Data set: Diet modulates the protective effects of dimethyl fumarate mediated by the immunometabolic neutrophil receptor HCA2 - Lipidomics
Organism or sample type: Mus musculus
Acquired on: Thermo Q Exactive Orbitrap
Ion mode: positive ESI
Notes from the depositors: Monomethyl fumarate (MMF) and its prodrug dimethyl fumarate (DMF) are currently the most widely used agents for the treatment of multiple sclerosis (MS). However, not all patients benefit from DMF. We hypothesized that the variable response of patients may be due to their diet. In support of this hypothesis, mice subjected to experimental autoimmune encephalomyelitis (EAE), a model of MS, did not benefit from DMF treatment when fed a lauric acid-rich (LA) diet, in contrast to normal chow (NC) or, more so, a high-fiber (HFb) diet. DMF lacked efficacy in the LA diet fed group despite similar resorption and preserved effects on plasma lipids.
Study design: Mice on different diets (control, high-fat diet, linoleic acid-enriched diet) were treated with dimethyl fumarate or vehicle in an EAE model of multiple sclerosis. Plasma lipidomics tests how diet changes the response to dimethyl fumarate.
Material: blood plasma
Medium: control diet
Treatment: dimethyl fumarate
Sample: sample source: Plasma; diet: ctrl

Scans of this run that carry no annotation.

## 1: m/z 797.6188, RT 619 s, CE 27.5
86.097:4 91.951:3 146.982:4 184.074:100 185.078:20 186.079:11 673.519:2

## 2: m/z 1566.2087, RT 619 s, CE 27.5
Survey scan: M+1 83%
125.000:2 146.982:2 184.074:100 185.077:6 198.089:2 1265.425:4

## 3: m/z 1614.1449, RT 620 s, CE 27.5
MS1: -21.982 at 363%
146.982:37 153.062:14 168.150:12 171.190:14 184.074:100 282.624:18 353.486:17 428.177:21 597.488:37 614.758:27 670.632:22 673.516:91 797.502:24 1511.637:24

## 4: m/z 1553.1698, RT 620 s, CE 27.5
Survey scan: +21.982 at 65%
113.950:6 124.978:5 125.757:5 146.549:7 173.322:6 184.074:100 212.821:8 279.130:7 287.366:8 345.357:10 369.614:9 606.752:9 1180.802:11 1299.929:11

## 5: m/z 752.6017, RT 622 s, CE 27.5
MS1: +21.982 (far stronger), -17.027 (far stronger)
91.948:6 91.954:7 134.170:4 184.074:100 428.283:3 684.605:4

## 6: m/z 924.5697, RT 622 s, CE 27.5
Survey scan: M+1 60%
86.097:20 91.952:12 146.982:34 469.269:3 513.239:2 651.540:12 673.401:3 673.519:100 673.633:2 797.512:26 856.585:13

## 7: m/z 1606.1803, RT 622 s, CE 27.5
125.000:3 184.074:100 185.077:6 198.089:2 673.524:3 674.521:2

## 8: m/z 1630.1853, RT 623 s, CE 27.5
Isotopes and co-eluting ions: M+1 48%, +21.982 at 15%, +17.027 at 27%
125.000:4 146.982:10 184.074:100 185.077:7 198.089:4 550.335:2 651.538:3 673.520:16 674.520:12 675.530:2 756.563:3 797.513:8 798.518:5 799.520:2 856.588:5 857.592:3 1586.511:2

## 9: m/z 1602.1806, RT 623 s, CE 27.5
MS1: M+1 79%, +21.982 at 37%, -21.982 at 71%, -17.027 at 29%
125.000:2 146.982:4 184.074:100 198.090:2 261.090:2 270.670:2 329.610:2 461.248:2 531.041:3 673.524:9 674.526:6 707.504:3 708.503:3 768.589:4 980.880:3 1317.974:3

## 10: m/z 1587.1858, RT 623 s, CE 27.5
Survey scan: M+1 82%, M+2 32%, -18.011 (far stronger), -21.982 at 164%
121.243:4 146.982:8 155.740:4 158.862:4 184.074:100 220.789:5 237.580:5 254.893:6 406.202:6 570.522:55 673.517:34 678.830:7 694.517:38 753.597:15 782.959:6 797.515:12 856.583:12 989.266:7

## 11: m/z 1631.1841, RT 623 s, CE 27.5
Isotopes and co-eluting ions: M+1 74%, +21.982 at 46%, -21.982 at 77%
125.000:5 146.982:10 184.074:100 185.077:12 186.078:2 189.162:2 198.089:4 228.003:2 478.332:4 673.518:24 674.524:13 675.531:7 709.471:3 797.513:7 798.526:3 857.587:4 1174.158:4

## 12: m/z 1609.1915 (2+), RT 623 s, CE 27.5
280.022:17 382.102:17 415.704:18 455.796:24 573.490:31 673.524:100 674.527:36 727.878:21 756.559:30 797.514:56 856.587:59

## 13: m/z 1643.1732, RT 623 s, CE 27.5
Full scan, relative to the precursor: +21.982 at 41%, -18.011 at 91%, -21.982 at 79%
125.000:5 146.049:4 146.982:34 184.074:100 198.090:6 234.598:7 349.381:5 354.884:6 423.456:6 512.431:6 551.509:10 573.486:9 673.520:43 674.519:39 675.530:18 676.540:7 797.519:18 798.518:10 858.596:8 1063.346:9 1366.605:9 1602.349:11

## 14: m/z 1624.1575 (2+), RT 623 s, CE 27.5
226.099:11 570.528:26 651.541:15 673.520:100 674.536:17 694.527:16 697.481:16 731.504:35 756.561:44 757.543:18 790.577:28 797.509:70 798.517:22 856.585:63 857.584:27 957.604:16 1044.706:16 1348.400:15

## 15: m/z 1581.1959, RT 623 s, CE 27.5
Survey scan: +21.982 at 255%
146.982:7 184.074:100 185.077:13 186.079:4 193.996:2 414.978:4 434.366:3 517.929:4 673.520:5 674.517:5 841.540:4 965.693:4

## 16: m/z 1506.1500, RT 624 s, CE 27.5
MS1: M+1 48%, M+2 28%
107.413:3 125.000:3 160.550:3 184.074:100 345.048:3 489.909:3 544.084:3 733.082:3

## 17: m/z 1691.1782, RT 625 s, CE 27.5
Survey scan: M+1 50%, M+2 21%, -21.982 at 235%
146.982:22 198.090:5 469.269:2 513.237:3 651.536:10 652.545:4 673.519:100 674.522:49 675.530:2 797.511:32 798.514:18 856.584:21 857.589:12

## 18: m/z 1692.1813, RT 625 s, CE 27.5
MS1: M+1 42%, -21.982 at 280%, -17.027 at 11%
146.982:34 198.090:5 513.241:3 514.246:3 651.540:9 652.543:7 673.399:3 673.519:94 674.522:100 675.528:29 797.511:34 798.513:32 799.517:11 856.585:16 857.588:22 858.602:6

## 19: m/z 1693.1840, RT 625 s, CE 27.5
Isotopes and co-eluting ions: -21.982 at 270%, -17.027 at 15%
120.947:2 146.982:36 151.977:3 163.190:3 184.074:7 198.088:6 404.978:5 483.362:4 651.644:6 652.545:12 653.547:8 673.519:77 674.522:100 675.526:64 676.535:17 797.518:16 798.518:36 799.512:24 800.522:6 856.587:15 857.581:19 858.584:9

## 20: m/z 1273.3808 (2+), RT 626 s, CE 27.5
198.089:3 485.523:2 513.236:3 651.535:12 652.545:6 673.519:100 674.522:62 675.520:9 797.510:50 798.516:27 799.522:6 836.797:2 839.849:3 856.583:37 857.591:23 858.590:3 882.484:2 1088.706:3 1123.525:2 1188.556:3 2067.562:2 2320.074:3

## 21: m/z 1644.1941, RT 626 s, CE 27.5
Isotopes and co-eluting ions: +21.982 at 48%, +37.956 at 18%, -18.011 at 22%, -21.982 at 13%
125.000:3 146.982:3 184.074:100 198.089:2 673.521:5 674.526:4

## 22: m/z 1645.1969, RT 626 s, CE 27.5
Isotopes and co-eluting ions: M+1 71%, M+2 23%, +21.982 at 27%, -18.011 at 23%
125.000:3 146.982:4 184.074:100 185.077:4 198.088:2 506.803:2 573.491:2 673.520:5 674.519:3

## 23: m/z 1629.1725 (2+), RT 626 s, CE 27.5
297.206:10 331.707:9 351.055:9 431.649:10 485.159:10 673.516:100 674.524:48 675.519:12 684.199:11 735.490:17 756.552:24 773.517:13 794.588:16 795.602:17 797.512:67 798.518:33 834.607:17 835.605:16 856.587:54 857.595:22 1435.737:12 2068.161:12

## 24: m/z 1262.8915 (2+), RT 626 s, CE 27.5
180.693:10 184.074:100 196.376:11 265.361:17 456.004:18 577.626:16 647.702:16 664.672:17 673.518:100 674.524:48 797.520:55 798.516:23 799.529:16 856.596:49 857.601:24 1521.905:20 1888.462:20 2140.853:23

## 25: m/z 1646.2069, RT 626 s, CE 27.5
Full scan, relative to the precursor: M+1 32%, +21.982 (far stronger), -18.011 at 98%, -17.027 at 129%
125.000:3 146.982:11 184.074:100 185.077:12 198.088:3 673.521:16 674.522:9 797.515:6 818.821:4 849.186:3 927.091:3 1099.042:3 1483.881:3

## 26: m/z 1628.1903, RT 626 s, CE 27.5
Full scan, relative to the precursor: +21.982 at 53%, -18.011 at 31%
125.000:3 146.981:13 153.218:3 184.074:100 198.089:5 611.500:9 673.520:24 674.520:5 733.253:5 739.831:5 797.512:17 856.589:6 1220.416:6

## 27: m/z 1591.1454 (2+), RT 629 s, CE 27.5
551.506:18 552.508:13 573.487:51 574.486:28 599.499:8 651.537:11 673.519:100 674.523:71 697.481:55 698.481:29 723.496:11 756.555:73 756.680:9 757.558:51 782.572:12 797.511:54 798.520:42 821.074:7 856.582:65 857.584:47 1561.347:7 2796.435:9

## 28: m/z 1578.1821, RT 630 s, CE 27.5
125.000:3 146.982:13 164.700:2 184.074:100 198.089:3 211.241:3 216.446:3 230.613:2 232.362:2 551.700:3 599.499:8 600.518:3 744.592:4 782.576:5 790.171:4 798.527:4 1087.199:5

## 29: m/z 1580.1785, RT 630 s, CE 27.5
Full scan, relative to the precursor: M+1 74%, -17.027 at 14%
146.982:50 184.074:100 185.077:7 198.089:10 323.827:3 442.779:4 577.520:18 578.524:11 599.503:40 600.509:18 652.541:4 673.519:29 674.528:14 723.499:20 724.503:12 730.947:4 756.562:4 782.568:25 783.427:4 783.576:14 797.517:12 1320.196:5

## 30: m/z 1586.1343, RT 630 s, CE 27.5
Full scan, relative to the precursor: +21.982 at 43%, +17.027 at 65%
125.000:3 146.982:10 184.074:100 184.098:2 363.951:2 577.522:3 578.526:3 599.502:5 673.524:4 723.504:4 760.590:6 1069.252:3 1075.336:3

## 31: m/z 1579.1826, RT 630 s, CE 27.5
146.982:27 182.368:3 184.074:100 185.077:5 198.090:6 261.041:3 506.851:6 566.542:4 577.522:7 599.504:25 600.506:5 673.519:15 674.527:4 723.500:14 782.573:15 797.513:4 1069.308:5 1317.054:5

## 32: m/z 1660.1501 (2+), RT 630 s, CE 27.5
238.590:34 426.892:39 481.521:37 558.064:44 599.505:66 673.517:62 723.492:68 756.563:51 782.572:100 797.523:57 834.605:85 856.601:60 1251.040:55 1580.606:49 3145.534:59

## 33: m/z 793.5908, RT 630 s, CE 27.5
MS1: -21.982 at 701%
69.070:3 83.086:2 86.097:11 91.953:15 125.000:3 146.982:8 184.074:100 185.077:12 588.543:2 734.516:4

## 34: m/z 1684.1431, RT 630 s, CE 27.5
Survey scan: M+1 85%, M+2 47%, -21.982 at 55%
123.880:12 146.981:70 193.525:16 209.279:18 236.276:16 243.326:17 452.015:22 599.503:59 673.517:100 674.528:42 723.496:30 742.525:24 782.571:39 797.510:34 856.573:33 1149.416:28 1500.772:29 1577.269:32

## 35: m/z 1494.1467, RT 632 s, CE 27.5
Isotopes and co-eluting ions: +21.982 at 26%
125.000:2 184.074:100 734.572:3 760.587:2

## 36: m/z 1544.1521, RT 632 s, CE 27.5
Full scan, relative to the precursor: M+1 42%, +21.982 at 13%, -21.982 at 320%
146.982:100 147.985:5 184.074:68 198.089:12 467.256:5 468.259:3 478.329:2 577.521:26 578.525:29 579.528:9 599.503:71 600.506:74 601.510:21 723.496:43 724.499:49 725.504:18 779.450:2 782.569:36 783.573:52 784.576:23

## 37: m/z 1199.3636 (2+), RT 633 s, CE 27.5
198.090:11 299.956:4 338.238:4 412.295:5 577.522:38 578.521:9 599.504:99 600.511:35 601.511:5 651.541:8 673.518:100 674.522:42 723.496:72 724.500:22 774.608:5 782.568:95 782.703:8 783.575:38 797.515:43 798.519:16 856.585:31 857.592:18

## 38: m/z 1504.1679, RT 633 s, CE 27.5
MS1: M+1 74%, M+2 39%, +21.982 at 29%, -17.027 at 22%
125.000:2 184.074:100

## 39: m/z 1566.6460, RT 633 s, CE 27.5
146.982:74 177.376:6 184.074:100 198.089:12 218.210:6 233.208:6 235.170:8 262.062:8 504.346:11 551.509:14 573.493:18 577.524:18 590.932:9 599.505:48 600.507:10 649.517:12 673.521:25 723.492:37 756.553:16 782.571:32 783.585:11 1326.044:10

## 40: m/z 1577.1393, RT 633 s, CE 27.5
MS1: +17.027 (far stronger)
109.297:3 126.048:3 132.317:3 146.982:81 184.074:24 198.090:10 221.405:5 244.154:4 296.950:5 296.987:5 577.522:32 578.527:15 599.503:100 600.507:35 723.495:65 724.504:20 782.569:73 783.575:40 784.575:8 1375.332:8

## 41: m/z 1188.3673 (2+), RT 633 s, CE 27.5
169.886:14 183.895:14 184.074:55 220.201:15 234.409:13 413.190:17 525.038:20 573.488:21 577.521:23 599.504:97 600.513:46 649.521:60 650.522:40 723.498:61 724.501:41 782.566:100 783.578:40 1548.893:22 1649.218:25

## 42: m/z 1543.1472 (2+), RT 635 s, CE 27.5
467.254:3 577.521:22 578.524:13 599.503:76 600.506:42 723.496:66 724.499:39 774.603:2 782.570:100 783.573:66 784.575:3 1543.155:4

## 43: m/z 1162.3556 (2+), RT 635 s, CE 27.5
198.090:4 467.257:3 577.521:35 578.524:10 599.503:100 600.507:27 723.495:76 724.501:26 782.570:92 783.573:33

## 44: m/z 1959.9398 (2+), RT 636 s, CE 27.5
467.255:3 577.520:16 578.526:5 599.503:63 600.511:15 601.512:3 673.519:23 674.523:5 723.496:54 724.502:17 725.502:4 774.600:3 782.570:100 783.571:34 784.578:5 797.514:15 798.517:5 856.581:15 857.588:5 1542.137:5 2712.522:3 3264.146:3

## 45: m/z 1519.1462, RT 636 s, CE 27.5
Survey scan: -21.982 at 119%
125.000:3 146.982:5 184.074:100 185.077:2 599.501:2 760.594:3

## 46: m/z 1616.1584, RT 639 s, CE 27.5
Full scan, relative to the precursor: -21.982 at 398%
130.899:6 136.199:5 146.982:56 162.195:5 180.638:7 184.073:25 226.697:7 507.252:12 577.524:25 593.959:11 599.411:14 599.500:64 600.505:11 673.519:100 723.495:40 782.568:44 797.513:61 856.586:27 1045.212:11 1267.215:13 1601.818:18

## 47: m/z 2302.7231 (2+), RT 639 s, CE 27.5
577.520:13 578.526:2 599.503:46 600.505:10 723.496:49 724.500:12 774.603:4 782.569:100 783.573:23 1542.154:10 1543.150:6

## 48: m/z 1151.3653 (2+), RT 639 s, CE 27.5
172.797:4 184.074:100 206.180:5 312.028:6 337.783:6 504.347:11 599.507:22 600.506:8 723.496:9 752.947:7 782.569:19 1688.532:8

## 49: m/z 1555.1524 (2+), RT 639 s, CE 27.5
467.256:4 577.519:24 578.527:8 599.502:86 599.592:6 600.505:32 603.538:9 625.519:31 626.524:12 723.496:76 724.502:27 749.507:21 750.518:12 754.638:4 782.569:100 783.572:46 784.581:12 808.587:35 809.595:16 1267.029:4 1468.018:5 2961.800:5

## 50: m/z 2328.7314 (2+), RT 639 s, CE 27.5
374.401:5 577.523:12 599.502:49 600.507:17 625.519:11 723.495:59 724.499:21 749.508:12 782.569:100 783.574:39 784.579:9 808.585:22 832.588:10 1030.005:6 1485.182:6 1542.147:7 4004.066:7

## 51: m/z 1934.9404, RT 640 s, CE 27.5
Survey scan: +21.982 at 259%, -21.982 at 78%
146.982:62 181.461:5 184.074:28 198.090:11 254.845:6 470.430:7 577.521:30 578.523:10 599.503:100 600.506:22 625.524:13 723.493:62 724.504:13 782.571:80 783.579:15 808.580:17 835.816:8 859.224:7 1405.723:8 1678.367:9 1874.009:10

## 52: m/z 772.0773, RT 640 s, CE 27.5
86.097:5 91.951:7 184.074:100 185.078:7

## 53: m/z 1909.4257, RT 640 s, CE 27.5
146.982:54 159.442:5 165.787:5 169.748:6 178.432:6 184.074:25 189.352:6 198.090:9 275.871:8 343.903:8 359.857:8 440.731:8 573.487:16 577.524:31 599.503:100 600.510:16 697.487:11 723.500:63 756.555:11 782.568:68 783.578:21 1097.282:9

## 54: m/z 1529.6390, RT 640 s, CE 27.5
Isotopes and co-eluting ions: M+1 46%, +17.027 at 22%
125.000:5 146.982:55 184.074:100 185.078:9 227.255:5 292.315:5 577.518:14 599.502:37 600.504:8 624.095:5 631.570:5 661.844:6 697.472:10 723.498:25 766.274:5 782.434:6 782.565:22 993.462:6

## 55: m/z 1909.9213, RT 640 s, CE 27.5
146.982:88 184.073:27 198.089:21 231.753:9 337.063:10 380.025:9 393.325:9 573.485:14 577.520:36 578.522:11 599.503:100 599.871:11 600.507:30 697.481:17 723.493:65 724.498:24 742.529:9 756.562:11 782.571:81 783.573:25 1015.393:11 1423.860:13

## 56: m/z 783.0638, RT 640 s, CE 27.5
69.070:3 71.086:3 81.070:3 83.086:4 86.097:29 91.951:6 95.086:4 97.102:2 109.101:2 146.982:100 184.074:22 467.255:3 577.520:16 578.520:5 599.502:28 600.503:4 723.489:6

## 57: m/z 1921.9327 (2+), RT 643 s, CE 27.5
467.256:2 577.522:14 578.526:4 599.503:54 600.510:12 723.495:56 723.625:2 724.501:15 749.509:2 774.607:3 775.596:2 782.569:100 783.573:32 784.578:4 1542.138:8 1543.147:3 3028.594:2 3292.429:2

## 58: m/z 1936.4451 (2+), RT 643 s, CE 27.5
577.519:15 578.527:6 599.503:59 600.506:26 601.510:5 603.540:5 625.517:13 626.522:4 723.496:63 724.502:24 725.497:5 749.508:12 750.520:6 774.604:4 782.570:100 783.574:49 784.582:9 808.587:24 809.586:10 1542.136:4 1543.130:4 2828.314:3

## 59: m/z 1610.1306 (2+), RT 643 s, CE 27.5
255.879:3 326.682:3 376.857:3 449.739:3 541.754:4 577.520:18 578.535:4 599.502:45 625.524:5 723.495:50 724.500:4 782.570:100 783.577:5 784.570:5 805.199:3 808.588:5 1542.141:5

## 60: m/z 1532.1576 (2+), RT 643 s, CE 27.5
237.374:8 348.743:9 425.613:9 443.749:10 478.332:12 504.348:34 577.523:23 599.505:72 600.507:26 723.497:52 724.501:28 760.588:33 761.591:19 772.598:14 782.569:100 783.569:48 878.987:11 882.487:13 1151.858:15 1324.393:12 1532.135:19 2066.097:15

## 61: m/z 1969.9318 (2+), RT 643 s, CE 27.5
322.936:6 469.743:6 501.591:7 577.521:14 599.503:47 600.504:14 625.521:11 723.497:36 724.500:16 749.513:11 750.524:7 782.570:100 783.577:36 784.582:8 808.585:21 809.597:14 832.588:13 1022.467:9 1455.281:8 1542.168:11

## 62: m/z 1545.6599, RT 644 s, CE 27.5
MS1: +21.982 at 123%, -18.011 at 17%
125.000:3 146.982:11 184.074:100 185.077:2 198.089:4 578.523:3 599.506:5 600.507:9 601.510:5 723.502:3 724.494:5 725.504:3 760.589:2 782.571:2 783.572:4 784.581:5

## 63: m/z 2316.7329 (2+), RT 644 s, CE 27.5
599.506:47 723.498:42 724.509:16 782.568:100 783.581:32 808.583:17 872.508:16 1005.867:15 1063.399:13 2245.686:16 2436.426:14 2569.753:15 2843.277:16 2888.960:16
